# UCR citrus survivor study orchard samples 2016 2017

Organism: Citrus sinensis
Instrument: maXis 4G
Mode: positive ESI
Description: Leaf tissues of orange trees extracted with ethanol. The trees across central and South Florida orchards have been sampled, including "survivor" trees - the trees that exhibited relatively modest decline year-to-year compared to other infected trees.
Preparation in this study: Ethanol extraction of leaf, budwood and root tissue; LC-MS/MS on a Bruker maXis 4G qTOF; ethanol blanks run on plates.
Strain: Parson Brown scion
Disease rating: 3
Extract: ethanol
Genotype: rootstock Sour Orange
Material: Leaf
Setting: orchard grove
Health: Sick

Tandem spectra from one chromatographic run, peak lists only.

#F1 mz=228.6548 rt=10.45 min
          Product m/z    Relative intensity
===========================================
               95.088                   500
              116.947                   560
              130.078                   520
              142.970                   600
              144.057                   700
              159.041                  1000
              163.943                   540
              163.965                   820
              167.021                   560
              175.039                   780
              181.973                   440
              185.058                   540
              186.983                   480
              187.039                   520
              189.987                   580
              207.111                   520
              208.051                   560
              212.843                   520
              213.054                   720
              214.062                   800
              217.150                   440
              227.067                   440

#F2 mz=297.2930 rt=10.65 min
          Product m/z    Relative intensity
===========================================
               83.047                    33
              103.074                    25
              115.965                    83
              143.976                    40
              147.121                    40
              153.125                    39
              194.903                    40
              217.880                    31
              220.883                    42
              232.876                    31
              238.244                    28
              244.962                    39
              250.872                    53
              253.101                    28
              256.206                    59
              256.264                  1000
              257.267                   287
              258.264                    45
              268.879                    31
              275.918                    28
              278.111                    37
              297.291                    43

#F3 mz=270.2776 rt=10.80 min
          Product m/z    Relative intensity
===========================================
              117.958                   103
              125.134                    85
              175.112                    98
              182.093                   103
              193.909                    54
              199.089                   112
              209.162                   103
              213.143                    98
              227.096                    89
              229.988                    89
              265.073                   147
              266.049                    94
              267.023                   143
              270.276                  1000

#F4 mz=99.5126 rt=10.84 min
          Product m/z    Relative intensity
===========================================
               79.020                   205
               88.003                   455
               97.011                  1000
               98.009                   364

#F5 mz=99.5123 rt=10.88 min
          Product m/z    Relative intensity
===========================================
               79.001                   879
               92.948                   303
               97.009                  1000

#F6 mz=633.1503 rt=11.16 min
          Product m/z    Relative intensity
===========================================
               81.034                    44
               91.062                    34
              149.048                    31
              158.986                    31
              163.113                    42
              177.006                    27
              209.127                    27
              221.134                    28
              296.954                    29
              302.064                    28
              337.104                    39
              355.077                    28
              357.060                    48
              371.098                    35
              373.097                    38
              374.096                    33
              477.686                    32
              519.108                    28
              584.708                    28
              590.152                    30
              630.485                    28
              633.150                  1000

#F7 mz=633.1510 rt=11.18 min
          Product m/z    Relative intensity
===========================================
               87.044                    31
              119.087                    69
              163.110                    34
              223.060                    57
              224.065                    33
              225.058                    61
              227.041                    33
              268.969                    34
              278.184                    37
              281.319                    31
              283.029                    33
              286.001                    33
              300.268                    35
              371.095                    31
              400.805                    40
              407.783                    37
              414.028                    35
              513.313                    41
              583.724                    33
              586.612                    37
              595.505                    61
              633.151                  1000

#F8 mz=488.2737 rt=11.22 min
          Product m/z    Relative intensity
===========================================
              163.013                    65
              173.135                    50
              196.051                    43
              207.026                    61
              215.889                    45
              229.057                    98
              235.096                    58
              243.070                    40
              297.131                    45
              317.184                   141
              317.236                    83
              318.187                   108
              319.189                    75
              321.151                    48
              335.155                    43
              335.191                   292
              335.253                    68
              336.192                    75
              350.164                    61
              350.660                    45
              358.204                    56
              488.276                  1000

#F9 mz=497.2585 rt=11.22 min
          Product m/z    Relative intensity
===========================================
               85.030                   144
              131.002                   130
              149.135                   147
              164.027                   140
              179.042                   137
              197.013                   130
              203.027                   130
              205.011                   119
              234.016                   115
              243.051                   119
              276.046                   115
              286.124                   162
              332.154                   273
              333.148                   223
              335.153                  1000
              335.258                   227
              337.154                   237
              339.139                   151
              361.941                   151
              423.214                   115
              443.279                   151
              479.295                   162

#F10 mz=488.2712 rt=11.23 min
          Product m/z    Relative intensity
===========================================
               85.031                    76
               97.027                    78
              109.028                    67
              113.096                    73
              115.040                    92
              137.133                    89
              161.102                    67
              168.042                   105
              189.003                    73
              199.070                    84
              203.026                    76
              217.073                    92
              230.973                    78
              233.936                    89
              313.278                    81
              317.179                   391
              335.190                   415
              336.171                    92
              349.172                    94
              367.704                    67
              442.191                    76
              488.275                  1000

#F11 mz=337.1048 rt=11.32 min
          Product m/z    Relative intensity
===========================================
              114.090                   138
              117.961                   115
              125.962                   101
              134.056                   110
              161.123                   124
              185.173                   151
              198.186                   133
              288.854                   202
              288.881                    78
              289.877                    96
              290.095                   161
              293.802                    92
              297.092                   115
              299.841                    92
              309.113                   101
              312.781                   138
              313.862                   101
              315.857                    69
              329.889                   133
              335.236                   115
              335.295                    73
              337.107                  1000

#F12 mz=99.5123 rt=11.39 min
          Product m/z    Relative intensity
===========================================
               88.005                  1000
               97.005                   354
               97.027                   400

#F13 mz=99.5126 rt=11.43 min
          Product m/z    Relative intensity
===========================================
               88.000                   358
               97.011                  1000

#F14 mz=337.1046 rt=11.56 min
          Product m/z    Relative intensity
===========================================
               83.063                    77
               87.032                   112
              135.927                    99
              162.899                   142
              206.057                   120
              213.063                   137
              264.139                    77
              282.253                   124
              294.178                    90
              310.853                   107
              311.877                    90
              312.887                    82
              322.329                   120
              325.320                   116
              335.046                   150
              335.245                    90
              335.313                    47
              337.102                  1000

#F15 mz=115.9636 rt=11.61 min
          Product m/z    Relative intensity
===========================================
               74.936                   139
               77.944                    84
               78.041                    30
               92.946                    84
               94.944                    60
              104.952                    84
              115.965                  1000

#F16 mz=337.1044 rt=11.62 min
          Product m/z    Relative intensity
===========================================
               95.015                   109
              139.113                    78
              143.979                    57
              184.205                    78
              204.872                    91
              211.865                    91
              212.166                    96
              240.111                    61
              242.099                   113
              246.228                    65
              252.000                    74
              270.848                    70
              274.820                    78
              284.302                    74
              288.859                    65
              291.225                    87
              296.334                   126
              321.317                    96
              325.888                    87
              329.880                    70
              335.220                    87
              337.104                  1000

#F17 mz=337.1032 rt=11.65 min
          Product m/z    Relative intensity
===========================================
               85.098                    56
              136.112                    73
              223.024                    98
              226.874                    73
              235.077                    81
              240.107                   103
              290.847                    85
              295.896                    98
              304.879                    60
              311.888                    51
              313.865                    90
              337.104                  1000

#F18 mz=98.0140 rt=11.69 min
          Product m/z    Relative intensity
===========================================
               86.506                  1000
               88.004                   547
               95.508                   472

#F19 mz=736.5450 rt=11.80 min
          Product m/z    Relative intensity
===========================================
              107.055                    71
              175.096                    74
              184.891                    91
              190.908                    71
              199.150                    85
              210.034                    80
              226.957                    68
              281.067                    82
              284.817                    99
              373.199                    62
              398.113                    65
              423.144                    68
              468.728                    97
              498.787                   105
              549.483                   102
              574.470                    82
              629.822                    74
              649.726                    68
              650.066                    65
              661.529                    88
              689.053                    85
              736.539                  1000

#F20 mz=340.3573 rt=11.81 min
          Product m/z    Relative intensity
===========================================
               85.100                    36
               88.078                    41
              130.059                    27
              143.003                    34
              162.910                    29
              187.008                    31
              190.900                   105
              200.095                    41
              233.142                    33
              272.153                    26
              277.215                    29
              284.972                    48
              310.843                    29
              315.314                    43
              318.887                    45
              335.802                    41
              337.750                    24
              337.869                    21
              338.110                   103
              338.342                    88
              338.766                    26
              340.360                  1000

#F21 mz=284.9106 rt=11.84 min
          Product m/z    Relative intensity
===========================================
               98.104                   141
              111.112                    99
              116.970                   226
              169.076                   109
              173.071                   146
              177.983                   156
              210.214                    94
              212.871                   123
              215.887                   170
              219.867                    90
              228.895                   170
              230.895                   260
              233.902                   170
              235.895                    99
              238.884                   311
              251.914                   123
              252.913                   175
              256.905                   132
              261.894                  1000
              263.897                   118
              279.907                   377
              283.275                   109

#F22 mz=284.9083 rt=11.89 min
          Product m/z    Relative intensity
===========================================
               90.975                   155
              115.967                   140
              116.972                   147
              170.116                   126
              210.879                   183
              211.133                   122
              229.893                   162
              233.892                   273
              238.880                   169
              239.882                   137
              243.877                   122
              244.062                   108
              251.911                   277
              256.124                   133
              261.892                   342
              262.898                   155
              263.815                   112
              263.889                   209
              279.904                  1000
              281.900                   144
              283.275                   133
              284.906                   101

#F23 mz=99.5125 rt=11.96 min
          Product m/z    Relative intensity
===========================================
               88.004                   444
               88.049                   189
               97.011                  1000
               98.005                   201

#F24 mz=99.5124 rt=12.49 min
          Product m/z    Relative intensity
===========================================
               84.046                   159
               88.006                   592
               97.010                  1000
               98.004                   199

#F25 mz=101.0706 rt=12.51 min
          Product m/z    Relative intensity
===========================================
               98.005                    31
              101.070                  1000

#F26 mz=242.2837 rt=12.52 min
          Product m/z    Relative intensity
===========================================
              108.985                    98
              174.056                    70
              175.039                    90
              184.884                    62
              185.083                    82
              191.077                    90
              198.048                    82
              198.955                    62
              201.048                    59
              203.073                    90
              210.871                    74
              211.069                    94
              230.935                    78
              233.899                   152
              242.281                  1000

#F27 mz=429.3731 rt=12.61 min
          Product m/z    Relative intensity
===========================================
               81.069                    98
               90.975                   195
              137.130                   144
              149.101                   144
              165.094                   707
              176.083                   135
              182.863                    84
              203.113                   130
              205.122                   135
              206.126                   102
              219.031                   140
              226.965                   177
              227.974                   172
              268.815                   121
              322.990                   102
              332.817                    98
              359.181                   107
              382.978                    93
              398.808                   135
              427.261                    88
              427.314                   153
              429.377                  1000

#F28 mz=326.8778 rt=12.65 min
          Product m/z    Relative intensity
===========================================
               90.976                   566
               98.029                   145
              101.075                   133
              108.989                   109
              124.095                   180
              158.960                   121
              160.914                   148
              184.885                   309
              187.873                   129
              210.883                   180
              229.053                   137
              235.150                   109
              240.875                   152
              243.880                   254
              256.881                   121
              259.097                   141
              261.896                  1000
              262.898                   207
              263.889                   188
              279.901                   473
              281.902                   191
              325.331                   164

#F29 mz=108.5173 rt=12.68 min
          Product m/z    Relative intensity
===========================================
               81.926                   744
               87.009                  1000
               97.011                   837
               98.011                   791
              106.013                   604

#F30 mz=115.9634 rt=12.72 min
          Product m/z    Relative intensity
===========================================
               74.938                   307
               94.948                   111
              104.937                    96
              115.962                  1000

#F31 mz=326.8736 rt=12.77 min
          Product m/z    Relative intensity
===========================================
               83.088                   134
               90.975                   597
              158.966                   375
              181.103                   120
              184.893                   120
              188.859                   120
              189.093                   153
              190.093                   148
              190.896                   190
              210.888                   116
              230.874                   148
              238.877                   144
              251.908                   120
              258.888                   148
              261.894                  1000
              263.887                   653
              279.897                   153
              281.306                   176
              281.899                   375
              283.900                   181
              284.810                   162
              296.675                   120

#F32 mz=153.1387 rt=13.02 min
          Product m/z    Relative intensity
===========================================
              110.071                    70
              111.068                    50
              113.072                    93
              125.077                   116
              126.064                    78
              135.056                    93
              135.939                    78
              153.136                  1000

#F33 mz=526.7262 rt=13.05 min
          Product m/z    Relative intensity
===========================================
               89.059                   142
              184.888                   137
              188.903                   154
              190.903                  1000
              226.954                    79
              233.117                   137
              252.876                   133
              252.977                    96
              262.869                    83
              297.096                    79
              326.985                   112
              352.802                   200
              356.929                    96
              359.899                   117
              432.845                    96
              441.898                   108
              445.686                    88
              460.764                   104
              463.970                    83
              505.000                    96
              524.560                   108
              525.137                   125

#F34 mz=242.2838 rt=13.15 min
          Product m/z    Relative intensity
===========================================
               83.084                   110
               85.103                   132
               90.976                   273
              107.941                   110
              107.967                   106
              125.135                   115
              135.084                   132
              167.088                    84
              174.066                    79
              184.886                    75
              185.109                    62
              188.966                    57
              197.987                   167
              202.107                    79
              202.899                   145
              203.068                   101
              211.078                    48
              220.867                    75
              226.873                   101
              242.287                  1000

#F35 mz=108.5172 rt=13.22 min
          Product m/z    Relative intensity
===========================================
               97.007                  1000

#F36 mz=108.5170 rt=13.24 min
          Product m/z    Relative intensity
===========================================
               97.013                  1000
               98.011                   914

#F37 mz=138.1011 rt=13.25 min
          Product m/z    Relative intensity
===========================================
               80.950                   518
               83.060                   155
               97.075                    71
              109.074                   143
              116.969                   131
              122.075                   149
              138.103                  1000

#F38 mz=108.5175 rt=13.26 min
          Product m/z    Relative intensity
===========================================
               98.078                   650
               98.951                  1000

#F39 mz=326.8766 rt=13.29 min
          Product m/z    Relative intensity
===========================================
               90.976                   975
              126.971                    71
              128.059                    74
              129.107                    71
              147.910                    68
              158.962                  1000
              159.969                    84
              190.896                    71
              192.872                   142
              212.879                   167
              232.882                    84
              244.890                    77
              249.991                    65
              253.090                    77
              254.971                    68
              256.883                   133
              262.853                    71
              262.889                    90
              279.908                   251
              281.902                   102
              284.903                   155
              326.879                    68

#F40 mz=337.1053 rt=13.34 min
          Product m/z    Relative intensity
===========================================
              107.966                    68
              135.003                    83
              158.991                    75
              190.894                    63
              200.073                    63
              200.976                    45
              210.879                    58
              231.098                    40
              268.115                   123
              292.122                    43
              298.049                    83
              298.870                    53
              304.285                    45
              331.960                    53
              334.951                    65
              335.175                    80
              337.106                  1000

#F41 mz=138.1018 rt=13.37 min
          Product m/z    Relative intensity
===========================================
               80.049                    55
               80.936                    71
               83.059                    74
               96.055                    64
              116.972                    84
              122.080                    80
              123.069                    51
              138.100                  1000

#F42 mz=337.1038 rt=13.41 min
          Product m/z    Relative intensity
===========================================
               80.947                    42
              138.906                    67
              167.923                    59
              184.885                    70
              226.950                    59
              251.026                    84
              267.090                    45
              268.997                    67
              269.856                    53
              293.096                    56
              293.871                    73
              296.052                    59
              322.157                    53
              335.145                    37
              335.215                   194
              337.104                  1000

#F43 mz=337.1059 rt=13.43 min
          Product m/z    Relative intensity
===========================================
              198.958                   131
              254.954                   119
              262.192                   102
              281.148                    68
              306.039                    81
              318.009                   110
              337.107                  1000

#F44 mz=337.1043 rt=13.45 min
          Product m/z    Relative intensity
===========================================
               80.948                    91
              101.099                   105
              123.939                    91
              162.911                    87
              167.924                   108
              170.900                    63
              172.011                   115
              179.107                    66
              180.951                    91
              208.911                    91
              209.019                    94
              239.121                    70
              252.850                    49
              254.981                    91
              279.126                   108
              291.219                    45
              337.104                  1000

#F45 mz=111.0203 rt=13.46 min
          Product m/z    Relative intensity
===========================================
               74.940                    76
               88.004                   352
               89.004                   129
               90.001                    76
               97.009                  1000
               98.008                   355
              100.011                   269
              104.954                    45
              104.987                    60
              106.014                   562
              107.012                   400
              109.020                   207
              111.023                   269

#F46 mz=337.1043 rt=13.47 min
          Product m/z    Relative intensity
===========================================
               82.945                   148
              107.967                    74
              157.985                    84
              180.894                    84
              191.883                    58
              201.060                    68
              202.023                    55
              203.004                    45
              230.867                    64
              237.108                    58
              252.869                    39
              257.827                    87
              264.149                    87
              312.006                    77
              313.089                    61
              313.869                    77
              326.755                    71
              333.318                    71
              335.270                    55
              335.308                   116
              337.107                  1000

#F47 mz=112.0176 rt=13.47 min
          Product m/z    Relative intensity
===========================================
               83.050                    38
               88.002                   208
               88.981                    76
               89.003                   240
               97.009                   862
               98.007                   455
              100.015                   208
              102.063                    59
              106.014                  1000
              107.013                   223
              108.011                    94
              109.018                   152
              110.013                   132

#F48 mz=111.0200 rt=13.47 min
          Product m/z    Relative intensity
===========================================
               88.006                   337
               89.008                   225
               97.009                   959
              100.014                   133
              100.991                    52
              102.018                    98
              106.013                  1000
              107.096                    37
              107.855                    61
              109.019                   409
              111.020                   259

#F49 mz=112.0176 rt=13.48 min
          Product m/z    Relative intensity
===========================================
               74.938                    92
               78.997                    72
               88.004                   389
               89.003                   228
               92.008                   128
               97.010                  1000
               98.007                   419
               99.992                    64
              100.017                   164
              106.015                   458
              107.013                   153
              108.011                    81
              109.018                   292
              109.094                    42
              109.966                    92
              112.021                    69

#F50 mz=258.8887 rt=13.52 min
          Product m/z    Relative intensity
===========================================
               85.063                   139
               90.976                  1000
              144.084                   209
              146.093                   104
              160.045                   144
              170.126                   124
              176.084                   104
              201.089                   114
              205.058                   129
              216.961                    70
              218.047                   104
              222.108                   124
              229.050                   119
              253.892                   129
              257.143                    90
              257.267                   104

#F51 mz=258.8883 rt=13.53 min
          Product m/z    Relative intensity
===========================================
               90.975                  1000
              107.962                    41
              109.065                    63
              117.962                    61
              119.006                    58
              169.137                    75
              188.117                    44
              190.049                    53
              190.898                    97
              201.161                    39
              215.131                    73
              217.047                    68
              217.073                    66
              218.165                    32
              219.129                    51
              220.866                    66
              243.063                    66
              257.066                    58
              257.107                    51
              257.141                    61
              257.265                    36

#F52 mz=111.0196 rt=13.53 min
          Product m/z    Relative intensity
===========================================
               83.996                   124
               84.948                    82
               88.005                   560
               97.010                  1000
               98.006                   479
              100.012                   199
              105.986                   110
              106.014                   493
              107.010                   302
              108.002                    74

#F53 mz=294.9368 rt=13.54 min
          Product m/z    Relative intensity
===========================================
               90.960                    72
               90.976                   455
              111.116                   157
              111.997                    81
              157.047                    85
              158.964                  1000
              159.104                    51
              195.135                   128
              225.071                    89
              225.964                    89
              226.949                   506
              235.133                   102
              237.133                    81
              238.955                    85
              247.971                   174
              249.960                    68
              254.110                   111
              254.252                   123
              254.279                   145
              272.956                    85
              292.984                   115
              293.130                   106

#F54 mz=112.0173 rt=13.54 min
          Product m/z    Relative intensity
===========================================
               85.038                    70
               88.005                   560
               89.003                   249
               97.009                  1000
               98.009                   510
               99.006                   214
              100.011                   138
              101.015                    91
              106.014                   774
              107.011                   314
              109.019                   337
              109.039                    70

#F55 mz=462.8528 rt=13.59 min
          Product m/z    Relative intensity
===========================================
               90.975                   292
              158.962                   265
              200.875                   119
              207.010                    71
              226.951                  1000
              227.257                    55
              242.094                    83
              252.878                    83
              258.893                    79
              259.958                    67
              263.712                    83
              294.014                    63
              295.900                    75
              298.887                    79
              324.855                    95
              376.722                   126
              392.766                    51
              400.716                    79
              420.790                    75
              460.035                    59
              460.254                   146
              460.334                    79

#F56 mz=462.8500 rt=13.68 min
          Product m/z    Relative intensity
===========================================
               80.947                   171
               90.979                   171
              107.965                   101
              158.029                   120
              158.963                   834
              175.893                   171
              175.958                   111
              184.889                   295
              188.023                   106
              200.067                   143
              216.917                   115
              217.077                    92
              226.753                   115
              226.949                  1000
              227.925                   115
              256.031                    97
              278.053                   138
              294.941                   240
              325.167                   124
              326.866                   235
              370.794                   101
              389.246                   101

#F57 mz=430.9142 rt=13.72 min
          Product m/z    Relative intensity
===========================================
               80.951                    94
               90.976                   220
              123.938                    74
              158.964                   273
              184.890                   124
              220.842                    66
              220.948                    63
              225.900                    39
              226.952                  1000
              235.912                    66
              240.925                    50
              252.877                    50
              270.846                    63
              285.089                    44
              292.969                    91
              294.927                    47
              361.238                    47
              371.178                    55
              372.961                    44
              388.332                    72
              429.247                   121
              429.291                   218

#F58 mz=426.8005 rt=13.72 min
          Product m/z    Relative intensity
===========================================
               90.976                   316
              140.065                    41
              163.111                    56
              170.155                    38
              184.885                    84
              184.904                    66
              189.061                    46
              190.062                    36
              200.202                    36
              206.914                    39
              209.925                    46
              219.094                    44
              226.949                   138
              228.225                    39
              257.273                    38
              258.868                    38
              280.896                    48
              285.820                    41
              359.939                    41
              360.995                    39
              424.380                    48
              424.448                  1000

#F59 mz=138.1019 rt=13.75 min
          Product m/z    Relative intensity
===========================================
               97.074                    59
              111.097                    67
              116.970                   127
              121.074                    80
              138.100                  1000

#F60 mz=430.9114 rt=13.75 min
          Product m/z    Relative intensity
===========================================
               80.948                    77
               90.977                   523
              134.018                    97
              158.966                   252
              161.929                   158
              162.999                    97
              204.987                    84
              216.922                    70
              218.921                    77
              226.950                  1000
              240.917                    77
              275.036                    81
              284.831                   101
              294.937                    70
              301.958                    97
              308.878                    70
              320.851                    74
              344.696                    77
              362.932                   309
              391.967                    64
              428.729                   114
              429.372                    87
